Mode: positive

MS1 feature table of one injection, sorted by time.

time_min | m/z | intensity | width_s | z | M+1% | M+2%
5.94 | 1705.496 | 1.9e1 | 3 | - | - | -
5.98 | 186.963 | 4.8e1 | 7 | - | - | -
6.01 | 158.005 | 2.9e1 | 7 | - | - | -
6.01 | 102.017 | 1.3e1 | 7 | - | - | -
6.03 | 115.969 | 2.2e1 | 15 | - | - | -
6.04 | 699.205 | 3.2e1 | 3 | - | - | -
6.04 | 130.014 | 1.6e1 | 11 | - | - | -
6.05 | 659.203 | 2.9e1 | 5 | - | - | -
6.05 | 102.013 | 1.5e1 | 7 | - | - | -
6.05 | 761.224 | 1.1e1 | 4 | - | - | -
6.06 | 149.956 | 1.0e1 | 4 | - | - | -
6.07 | 700.203 | 2.1e1 | 5 | - | - | -
6.10 | 186.961 | 4.6e1 | 17 | - | - | -
6.10 | 331.092 | 1.5e1 | 5 | - | - | -
6.11 | 117.963 | 1.3e1 | 3 | - | - | -
6.11 | 331.082 | 1.0e1 | 7 | - | - | -
6.13 | 111.986 | 1.8e1 | 12 | - | - | -
6.13 | 156.972 | 9.1e0 | 5 | - | - | -
6.15 | 100.510 | 1.3e1 | 5 | - | - | -
6.15 | 171.994 | 1.1e1 | 10 | - | - | -
6.17 | 159.967 | 1.2e1 | 6 | - | - | -
6.18 | 112.019 | 3.1e1 | 12 | - | - | -
6.20 | 102.015 | 1.1e1 | 8 | - | - | -
6.20 | 143.967 | 1.1e1 | 4 | - | - | -
6.21 | 158.006 | 3.3e1 | 6 | - | - | -
6.21 | 111.524 | 1.2e1 | 9 | - | - | -
6.23 | 112.961 | 1.1e1 | 3 | - | - | -
6.24 | 114.972 | 1.0e1 | 6 | - | - | -
6.25 | 110.018 | 1.5e1 | 4 | - | - | -
6.27 | 145.931 | 9.9e0 | 4 | - | - | -
6.27 | 112.959 | 1.5e1 | 5 | - | - | -
6.27 | 690.208 | 9.1e0 | 5 | - | - | -
6.28 | 186.964 | 4.4e1 | 5 | - | - | -
6.29 | 169.983 | 1.5e1 | 11 | - | - | -
6.30 | 169.979 | 1.6e1 | 10 | - | - | -
6.31 | 689.209 | 2.8e1 | 6 | - | - | -
6.31 | 154.996 | 1.3e1 | 5 | - | - | -
6.31 | 100.510 | 1.1e1 | 10 | - | - | -
6.32 | 159.969 | 1.4e1 | 6 | - | - | -
6.32 | 509.156 | 9.1e0 | 5 | - | - | -
6.33 | 236.944 | 1.1e1 | 4 | - | - | -
6.34 | 430.138 | 2.4e1 | 8 | - | - | -
6.35 | 669.186 | 1.4e1 | 5 | - | - | -
6.35 | 161.137 | 9.1e0 | 5 | - | - | -
6.38 | 145.933 | 1.1e1 | 6 | - | - | -
6.40 | 873.194 | 4.1e1 | 5 | - | - | -
6.40 | 801.229 | 3.4e1 | 4 | - | - | -
6.41 | 114.974 | 1.3e1 | 6 | - | - | -
6.41 | 779.249 | 1.2e1 | 7 | - | - | -
6.42 | 547.305 | 1.9e1 | 3 | - | - | -
6.42 | 102.013 | 1.1e1 | 4 | - | - | -
6.43 | 130.013 | 1.8e1 | 15 | - | - | -
6.43 | 100.512 | 1.3e1 | 8 | - | - | -
6.43 | 798.281 | 1.3e1 | 5 | - | - | -
6.44 | 169.986 | 1.9e1 | 4 | - | - | -
6.45 | 112.018 | 3.1e1 | 17 | - | - | -
6.45 | 110.021 | 2.3e1 | 13 | - | - | -
6.46 | 184.984 | 9.1e0 | 4 | - | - | -
6.47 | 419.105 | 2.0e1 | 7 | - | - | -
6.47 | 115.970 | 1.8e1 | 14 | - | - | -
6.49 | 186.959 | 4.6e1 | 4 | - | - | -
6.49 | 241.887 | 1.2e1 | 3 | - | - | -
6.49 | 729.212 | 1.7e1 | 7 | - | - | -
6.49 | 112.959 | 1.6e1 | 15 | - | - | -
6.50 | 156.970 | 1.3e1 | 4 | - | - | -
6.50 | 171.997 | 1.1e1 | 5 | - | - | -
6.50 | 143.965 | 1.0e1 | 11 | - | - | -
6.55 | 158.009 | 2.7e1 | 6 | - | - | -
6.55 | 241.895 | 1.4e1 | 2 | - | - | -
6.56 | 169.979 | 1.8e1 | 11 | - | - | -
6.57 | 186.961 | 4.2e1 | 7 | - | - | -
6.58 | 102.015 | 1.3e1 | 6 | - | - | -
6.59 | 139.987 | 1.4e1 | 4 | - | - | -
6.60 | 158.005 | 3.2e1 | 3 | - | - | -
6.60 | 145.930 | 1.6e1 | 4 | - | - | -
6.61 | 159.970 | 1.7e1 | 14 | - | - | -
6.64 | 115.966 | 2.0e1 | 15 | - | - | -
6.65 | 186.963 | 3.8e1 | 5 | - | - | -
6.65 | 115.971 | 2.0e1 | 7 | - | - | -
6.66 | 130.016 | 1.3e1 | 4 | - | - | -
6.66 | 111.522 | 9.1e0 | 4 | - | - | -
6.66 | 154.996 | 1.6e1 | 6 | - | - | -
6.68 | 549.319 | 1.9e1 | 6 | - | - | -
6.68 | 114.973 | 1.4e1 | 7 | - | - | -
6.69 | 172.002 | 1.5e1 | 5 | - | - | -
6.71 | 186.959 | 4.7e1 | 5 | - | - | -
6.71 | 112.965 | 1.5e1 | 4 | - | - | -
6.72 | 145.935 | 1.2e1 | 3 | - | - | -
6.72 | 140.967 | 9.1e0 | 6 | - | - | -
6.73 | 137.993 | 1.0e1 | 6 | - | - | -
6.77 | 141.960 | 3.1e1 | 4 | - | - | -
6.77 | 112.959 | 1.4e1 | 4 | - | - | -
6.79 | 145.939 | 1.3e1 | 5 | - | - | -
6.80 | 130.013 | 1.6e1 | 11 | - | - | -
6.80 | 241.892 | 1.1e1 | 3 | - | - | -
6.83 | 102.017 | 1.4e1 | 6 | - | - | -
6.84 | 171.994 | 1.1e1 | 3 | - | - | -
6.85 | 112.964 | 2.1e1 | 5 | - | - | -
6.85 | 156.973 | 1.1e1 | 6 | - | - | -
6.87 | 159.970 | 1.1e1 | 4 | - | - | -
6.89 | 111.987 | 2.6e1 | 15 | - | - | -
6.89 | 143.960 | 1.3e1 | 6 | - | - | -
6.90 | 100.510 | 1.7e1 | 15 | - | - | -
6.90 | 111.520 | 1.0e1 | 6 | - | - | -
6.92 | 154.989 | 1.5e1 | 6 | - | - | -
6.92 | 102.015 | 1.0e1 | 5 | - | - | -
6.93 | 599.307 | 1.7e1 | 2 | - | - | -
6.98 | 149.956 | 9.2e0 | 6 | - | - | -
6.98 | 111.988 | 3.0e1 | 13 | - | - | -
6.98 | 112.518 | 9.1e0 | 10 | - | - | -
6.99 | 145.935 | 1.4e1 | 11 | - | - | -
6.99 | 156.970 | 1.0e1 | 5 | - | - | -
7.00 | 186.962 | 4.9e1 | 11 | - | - | -
7.00 | 159.971 | 1.4e1 | 7 | - | - | -
7.00 | 171.998 | 1.3e1 | 5 | - | - | -
7.01 | 111.525 | 1.5e1 | 14 | - | - | -
7.01 | 184.991 | 1.2e1 | 4 | - | - | -
7.04 | 241.888 | 1.5e1 | 8 | - | - | -
7.05 | 130.011 | 2.1e1 | 13 | - | - | -
7.07 | 497.160 | 1.6e1 | 4 | - | - | -
7.07 | 236.946 | 9.0e0 | 7 | - | - | -
7.08 | 497.148 | 1.6e1 | 4 | - | - | -
7.09 | 158.006 | 2.7e1 | 29 | - | - | -
7.09 | 115.969 | 2.1e1 | 8 | - | - | -
7.10 | 351.217 | 3.4e1 | 5 | - | - | -
7.11 | 383.166 | 2.8e1 | 6 | - | - | -
7.11 | 266.067 | 2.8e1 | 6 | - | - | -
7.12 | 141.967 | 3.8e1 | 7 | - | - | -
7.13 | 186.964 | 4.6e1 | 6 | - | - | -
7.13 | 528.165 | 2.8e1 | 10 | - | - | -
7.14 | 149.135 | 1.8e1 | 7 | - | - | -
7.14 | 171.999 | 1.8e1 | 7 | - | - | -
7.14 | 711.383 | 1.2e1 | 4 | - | - | -
7.15 | 294.223 | 1.8e1 | 7 | - | - | -
7.16 | 149.135 | 1.8e1 | 7 | - | - | -
7.17 | 294.223 | 1.8e1 | 7 | - | - | -
7.17 | 143.963 | 1.7e1 | 7 | - | - | -
7.18 | 159.969 | 1.2e1 | 7 | - | - | -
7.18 | 102.013 | 1.1e1 | 9 | - | - | -
7.20 | 186.961 | 4.9e1 | 3 | - | - | -
7.20 | 307.096 | 1.6e1 | 6 | - | - | -
7.20 | 159.122 | 1.2e1 | 7 | - | - | -
7.20 | 267.073 | 1.6e1 | 5 | - | - | -
7.21 | 195.144 | 4.7e1 | 9 | - | - | -
7.21 | 710.382 | 3.5e1 | 4 | 1 | 63 | -
7.21 | 307.088 | 2.5e1 | 5 | - | - | -
7.22 | 351.220 | 4.6e1 | 6 | - | - | -
7.22 | 374.290 | 1.2e1 | 6 | - | - | -
7.23 | 143.043 | 9.1e0 | 9 | - | - | -
7.25 | 111.988 | 2.1e1 | 9 | - | - | -
7.25 | 331.083 | 1.0e1 | 6 | - | - | -
7.26 | 139.992 | 1.5e1 | 5 | - | - | -
7.26 | 186.964 | 4.6e1 | 6 | - | - | -
7.26 | 159.963 | 1.2e1 | 5 | - | - | -
7.26 | 557.157 | 9.6e0 | 4 | - | - | -
7.28 | 241.887 | 1.5e1 | 8 | - | - | -
7.29 | 241.892 | 1.0e1 | 8 | - | - | -
7.30 | 199.993 | 9.8e0 | 5 | - | - | -
7.31 | 186.960 | 4.6e1 | 20 | - | - | -
7.31 | 102.017 | 1.4e1 | 8 | - | - | -
7.31 | 139.988 | 1.4e1 | 6 | - | - | -
7.31 | 114.972 | 9.8e0 | 3 | - | - | -
7.32 | 158.004 | 2.3e1 | 7 | - | - | -
7.32 | 169.986 | 2.0e1 | 3 | - | - | -
7.33 | 154.995 | 1.8e1 | 9 | - | - | -
7.36 | 172.002 | 1.6e1 | 10 | - | - | -
7.37 | 141.964 | 4.6e1 | 34 | - | - | -
7.37 | 527.161 | 4.4e1 | 7 | - | - | -
7.37 | 111.523 | 1.3e1 | 11 | - | - | -
7.37 | 186.964 | 4.8e1 | 6 | - | - | -
7.38 | 110.021 | 2.4e1 | 10 | - | - | -
7.39 | 169.982 | 1.8e1 | 4 | - | - | -
7.40 | 112.018 | 4.4e1 | 46 | - | - | -
7.40 | 149.958 | 9.1e0 | 3 | - | - | -
7.41 | 139.993 | 1.8e1 | 8 | - | - | -
7.43 | 115.967 | 2.1e1 | 23 | - | - | -
7.43 | 100.510 | 1.8e1 | 27 | - | - | -
7.43 | 241.889 | 1.3e1 | 6 | - | - | -
7.44 | 112.964 | 1.5e1 | 2 | - | - | -
7.45 | 130.012 | 1.9e1 | 13 | - | - | -
7.45 | 147.125 | 1.3e1 | 2 | - | - | -
7.46 | 169.982 | 1.8e1 | 19 | - | - | -
7.46 | 102.020 | 1.2e1 | 4 | - | - | -
7.46 | 143.963 | 1.0e1 | 7 | - | - | -
7.48 | 140.997 | 1.2e1 | 7 | - | - | -
7.48 | 111.519 | 1.0e1 | 6 | - | - | -
7.49 | 156.976 | 1.5e1 | 6 | - | - | -
7.50 | 159.969 | 1.5e1 | 13 | - | - | -
7.50 | 117.965 | 1.2e1 | 5 | - | - | -
7.50 | 102.016 | 9.1e0 | 3 | - | - | -
7.53 | 266.062 | 2.9e1 | 4 | - | - | -
7.53 | 145.936 | 1.6e1 | 4 | - | - | -
7.53 | 367.155 | 1.2e1 | 3 | - | - | -
7.55 | 158.006 | 2.7e1 | 11 | - | - | -
7.56 | 111.987 | 2.0e1 | 3 | - | - | -
7.56 | 114.970 | 1.6e1 | 7 | - | - | -
7.56 | 171.994 | 1.4e1 | 3 | - | - | -
7.56 | 113.020 | 1.1e1 | 3 | - | - | -
7.57 | 154.998 | 1.2e1 | 4 | - | - | -
7.58 | 117.934 | 9.8e0 | 5 | - | - | -
7.59 | 165.133 | 1.8e1 | 6 | - | - | -
7.59 | 159.122 | 1.2e1 | 7 | - | - | -
7.62 | 354.246 | 1.3e1 | 7 | - | - | -
7.62 | 119.087 | 1.0e1 | 4 | - | - | -
7.63 | 145.934 | 1.2e1 | 4 | - | - | -
7.64 | 296.232 | 1.8e1 | 8 | - | - | -
7.64 | 167.149 | 1.3e1 | 9 | - | - | -
7.64 | 143.965 | 1.2e1 | 9 | - | - | -
7.64 | 213.150 | 1.2e1 | 5 | - | - | -
7.64 | 362.303 | 9.1e0 | 4 | - | - | -
7.64 | 237.150 | 9.3e0 | 4 | - | - | -
7.65 | 353.234 | 5.0e1 | 12 | - | - | -
7.65 | 149.138 | 3.5e1 | 6 | - | - | -
7.65 | 599.325 | 2.8e1 | 4 | - | - | -
7.65 | 133.105 | 1.6e1 | 8 | - | - | -
7.65 | 601.337 | 1.2e1 | 6 | - | - | -
7.65 | 112.957 | 1.2e1 | 9 | - | - | -
7.65 | 159.116 | 1.1e1 | 6 | - | - | -
7.65 | 177.133 | 1.1e1 | 4 | - | - | -
7.65 | 137.138 | 1.0e1 | 8 | - | - | -
7.65 | 389.159 | 9.0e0 | 4 | - | - | -
7.66 | 598.331 | 4.2e1 | 4 | - | - | -
7.66 | 366.158 | 3.7e1 | 5 | - | - | -
7.66 | 714.405 | 3.0e1 | 6 | - | - | -
7.66 | 387.173 | 2.3e1 | 8 | - | - | -
7.66 | 102.015 | 1.2e1 | 12 | - | - | -
7.67 | 385.174 | 3.7e1 | 9 | - | - | -
7.67 | 135.121 | 1.8e1 | 7 | - | - | -
7.67 | 126.960 | 9.1e0 | 4 | - | - | -
7.68 | 111.987 | 3.1e1 | 5 | - | - | -
7.68 | 171.996 | 1.1e1 | 3 | - | - | -
7.69 | 117.965 | 1.2e1 | 4 | - | - | -
7.69 | 119.085 | 1.0e1 | 6 | - | - | -
7.70 | 139.995 | 1.4e1 | 4 | - | - | -
7.71 | 280.098 | 1.2e1 | 5 | - | - | -
7.72 | 186.960 | 4.6e1 | 8 | - | - | -
7.72 | 268.086 | 1.6e1 | 7 | - | - | -
7.73 | 180.151 | 2.3e1 | 8 | - | - | -
7.73 | 154.994 | 1.4e1 | 8 | - | - | -
7.74 | 114.970 | 1.3e1 | 7 | - | - | -
7.75 | 269.091 | 4.9e1 | 11 | - | - | -
7.75 | 197.160 | 3.9e1 | 11 | - | - | -
7.75 | 482.243 | 3.0e1 | 9 | - | - | -
7.76 | 269.087 | 4.3e1 | 5 | - | - | -
7.76 | 140.999 | 1.1e1 | 5 | - | - | -
7.76 | 137.992 | 1.0e1 | 5 | - | - | -
7.76 | 156.968 | 9.1e0 | 8 | - | - | -
7.76 | 310.105 | 9.0e0 | 5 | - | - | -
7.77 | 482.235 | 4.8e1 | 5 | - | - | -
7.77 | 145.938 | 2.2e1 | 4 | - | - | -
7.77 | 267.117 | 2.0e1 | 3 | - | - | -
7.77 | 159.971 | 1.7e1 | 8 | - | - | -
7.77 | 119.091 | 1.7e1 | 2 | - | - | -
7.78 | 115.969 | 2.0e1 | 18 | - | - | -
7.79 | 169.987 | 1.8e1 | 6 | - | - | -
7.81 | 158.004 | 1.9e1 | 11 | - | - | -
7.81 | 241.892 | 1.5e1 | 4 | - | - | -
7.83 | 149.955 | 9.1e0 | 3 | - | - | -
7.84 | 169.981 | 2.3e1 | 5 | - | - | -
7.85 | 505.297 | 1.1e1 | 5 | - | - | -
7.86 | 158.009 | 2.9e1 | 22 | - | - | -
7.86 | 130.013 | 2.1e1 | 6 | - | - | -
7.87 | 639.261 | 1.8e1 | 8 | 1 | 39 | -
7.87 | 171.994 | 1.3e1 | 4 | - | - | -
7.88 | 143.966 | 1.2e1 | 10 | - | - | -
7.90 | 567.325 | 3.7e1 | 6 | - | - | -
7.90 | 283.242 | 1.8e1 | 6 | - | - | -
7.90 | 130.009 | 1.4e1 | 4 | - | - | -
7.90 | 513.287 | 1.2e1 | 6 | - | - | -
7.91 | 110.020 | 2.9e1 | 18 | - | - | -
7.92 | 638.257 | 3.4e1 | 5 | - | - | -
7.92 | 111.986 | 3.0e1 | 7 | - | - | -
7.92 | 639.249 | 2.5e1 | 4 | - | - | -
7.92 | 299.251 | 9.1e0 | 3 | - | - | -
7.93 | 117.969 | 1.2e1 | 4 | - | - | -
7.94 | 112.959 | 1.6e1 | 4 | - | - | -
7.94 | 184.985 | 1.3e1 | 7 | - | - | -
7.95 | 111.523 | 1.8e1 | 6 | - | - | -
7.95 | 115.965 | 1.6e1 | 5 | - | - | -
7.95 | 130.013 | 1.5e1 | 3 | - | - | -
7.95 | 302.261 | 1.2e1 | 3 | - | - | -
7.96 | 550.312 | 3.3e1 | 5 | 1 | 36 | -
7.96 | 102.017 | 1.7e1 | 6 | - | - | -
7.97 | 141.964 | 3.9e1 | 17 | - | - | -
7.97 | 169.987 | 1.8e1 | 6 | - | - | -
7.97 | 258.896 | 1.0e1 | 4 | - | - | -
7.99 | 283.248 | 2.2e1 | 8 | - | - | -
8.00 | 531.308 | 2.5e1 | 7 | - | - | -
8.00 | 257.232 | 2.0e1 | 5 | - | - | -
8.00 | 117.962 | 1.0e1 | 7 | - | - | -
8.02 | 638.244 | 4.3e1 | 14 | - | - | -
8.02 | 679.273 | 1.4e1 | 12 | - | - | -
8.03 | 241.891 | 1.2e1 | 3 | - | - | -
8.03 | 114.975 | 1.1e1 | 8 | - | - | -
8.03 | 115.970 | 1.6e1 | 4 | - | - | -
8.03 | 171.999 | 1.5e1 | 9 | - | - | -
8.03 | 143.965 | 1.3e1 | 4 | - | - | -
8.03 | 159.966 | 1.1e1 | 4 | - | - | -
8.05 | 301.261 | 4.2e1 | 11 | - | - | -
8.05 | 532.303 | 1.2e1 | 4 | - | - | -
8.05 | 637.251 | 9.1e0 | 5 | - | - | -
8.06 | 155.000 | 1.4e1 | 6 | - | - | -
8.06 | 112.520 | 1.0e1 | 4 | - | - | -
8.07 | 139.994 | 2.2e1 | 6 | - | - | -
8.07 | 154.991 | 1.5e1 | 4 | - | - | -
8.07 | 126.963 | 1.1e1 | 7 | - | - | -
8.09 | 141.962 | 3.5e1 | 6 | - | - | -
8.10 | 130.011 | 1.8e1 | 6 | - | - | -
8.13 | 241.891 | 1.8e1 | 4 | - | - | -
8.13 | 113.017 | 1.0e1 | 4 | - | - | -
8.14 | 112.963 | 2.2e1 | 9 | - | - | -
8.14 | 159.970 | 1.9e1 | 8 | - | - | -
8.14 | 100.509 | 1.7e1 | 23 | - | - | -
8.14 | 169.984 | 2.0e1 | 3 | - | - | -
8.14 | 130.013 | 1.3e1 | 8 | - | - | -
8.16 | 199.990 | 1.1e1 | 3 | - | - | -
8.17 | 100.512 | 1.3e1 | 3 | - | - | -
8.19 | 186.965 | 4.8e1 | 6 | - | - | -
8.19 | 141.964 | 3.1e1 | 4 | - | - | -
8.20 | 100.508 | 1.9e1 | 4 | - | - | -
8.20 | 114.977 | 9.0e0 | 4 | - | - | -
8.21 | 145.938 | 1.6e1 | 5 | - | - | -
8.25 | 100.510 | 1.8e1 | 6 | - | - | -
8.25 | 241.895 | 1.2e1 | 4 | - | - | -
8.29 | 130.010 | 1.8e1 | 5 | - | - | -
8.30 | 141.966 | 4.8e1 | 12 | 1 | 12 | -
8.30 | 171.998 | 1.8e1 | 8 | - | - | -
8.30 | 112.518 | 1.2e1 | 13 | - | - | -
8.30 | 149.959 | 1.0e1 | 4 | - | - | -
8.34 | 228.204 | 3.7e1 | 8 | - | - | -
8.34 | 184.991 | 1.2e1 | 4 | - | - | -
8.34 | 193.163 | 9.1e0 | 6 | - | - | -
8.35 | 115.968 | 2.0e1 | 8 | - | - | -
8.35 | 100.511 | 1.9e1 | 4 | - | - | -
8.35 | 130.014 | 1.5e1 | 12 | - | - | -
8.36 | 112.963 | 1.6e1 | 9 | - | - | -
8.36 | 113.015 | 1.4e1 | 5 | - | - | -
8.37 | 102.016 | 1.3e1 | 6 | - | - | -
8.39 | 158.007 | 2.7e1 | 9 | - | - | -
8.41 | 143.961 | 1.0e1 | 4 | - | - | -
8.41 | 169.985 | 1.6e1 | 5 | - | - | -
8.42 | 112.519 | 1.1e1 | 9 | - | - | -
8.43 | 158.011 | 2.8e1 | 5 | - | - | -
8.46 | 102.020 | 1.1e1 | 2 | - | - | -
8.46 | 117.934 | 9.5e0 | 3 | - | - | -
8.47 | 139.991 | 2.8e1 | 13 | - | - | -
8.50 | 113.017 | 1.0e1 | 2 | - | - | -
8.52 | 154.993 | 2.0e1 | 6 | - | - | -
8.52 | 143.966 | 1.4e1 | 11 | - | - | -
8.54 | 139.994 | 1.3e1 | 3 | - | - | -
8.55 | 169.980 | 1.8e1 | 14 | - | - | -
8.57 | 110.020 | 2.8e1 | 12 | - | - | -
8.58 | 169.986 | 2.0e1 | 7 | - | - | -
8.59 | 100.511 | 2.3e1 | 22 | - | - | -
8.59 | 159.970 | 1.4e1 | 10 | - | - | -
8.62 | 158.007 | 2.6e1 | 20 | - | - | -
8.63 | 143.966 | 1.5e1 | 4 | - | - | -
8.67 | 112.964 | 1.6e1 | 8 | - | - | -
8.71 | 130.012 | 2.1e1 | 14 | - | - | -
8.71 | 112.518 | 1.1e1 | 4 | - | - | -
8.71 | 137.991 | 1.0e1 | 5 | - | - | -
8.71 | 102.013 | 1.0e1 | 4 | - | - | -
8.72 | 126.963 | 1.0e1 | 8 | - | - | -
8.73 | 110.019 | 3.5e1 | 4 | - | - | -
8.73 | 145.938 | 1.6e1 | 4 | - | - | -
8.73 | 138.985 | 9.9e0 | 4 | - | - | -
8.74 | 115.969 | 2.3e1 | 19 | - | - | -
8.74 | 186.965 | 4.4e1 | 6 | - | - | -
8.75 | 141.960 | 3.9e1 | 5 | - | - | -
8.77 | 117.964 | 9.7e0 | 5 | - | - | -
8.78 | 169.984 | 1.3e1 | 6 | - | - | -
8.78 | 199.995 | 1.1e1 | 3 | - | - | -
8.79 | 111.523 | 1.8e1 | 21 | - | - | -
8.79 | 114.978 | 1.0e1 | 5 | - | - | -
8.79 | 112.521 | 9.1e0 | 5 | - | - | -
8.80 | 158.007 | 3.1e1 | 5 | - | - | -
8.81 | 115.968 | 2.7e1 | 5 | - | - | -
8.81 | 102.014 | 1.1e1 | 8 | - | - | -
8.82 | 113.016 | 1.1e1 | 11 | - | - | -
8.84 | 165.986 | 1.0e1 | 4 | - | - | -
8.85 | 145.933 | 1.6e1 | 7 | - | - | -
8.85 | 112.517 | 1.1e1 | 5 | - | - | -
8.87 | 130.014 | 1.7e1 | 20 | - | - | -
8.90 | 111.986 | 3.0e1 | 9 | - | - | -
8.90 | 184.989 | 1.9e1 | 5 | - | - | -
8.90 | 154.996 | 2.1e1 | 4 | - | - | -
8.90 | 139.995 | 1.9e1 | 7 | - | - | -
8.91 | 115.969 | 1.8e1 | 6 | - | - | -
8.91 | 112.522 | 1.2e1 | 14 | - | - | -
8.92 | 139.989 | 2.5e1 | 5 | - | - | -
8.92 | 140.995 | 9.1e0 | 5 | - | - | -
8.93 | 159.975 | 1.3e1 | 4 | - | - | -
8.94 | 159.971 | 1.4e1 | 10 | - | - | -
8.96 | 113.017 | 1.0e1 | 5 | - | - | -
8.97 | 404.209 | 1.3e1 | 5 | - | - | -
8.98 | 105.073 | 2.6e1 | 9 | - | - | -
8.98 | 121.069 | 1.5e1 | 7 | - | - | -
8.98 | 410.181 | 1.0e1 | 5 | - | - | -
8.99 | 112.959 | 1.1e1 | 5 | - | - | -
9.00 | 433.241 | 3.1e1 | 4 | - | - | -
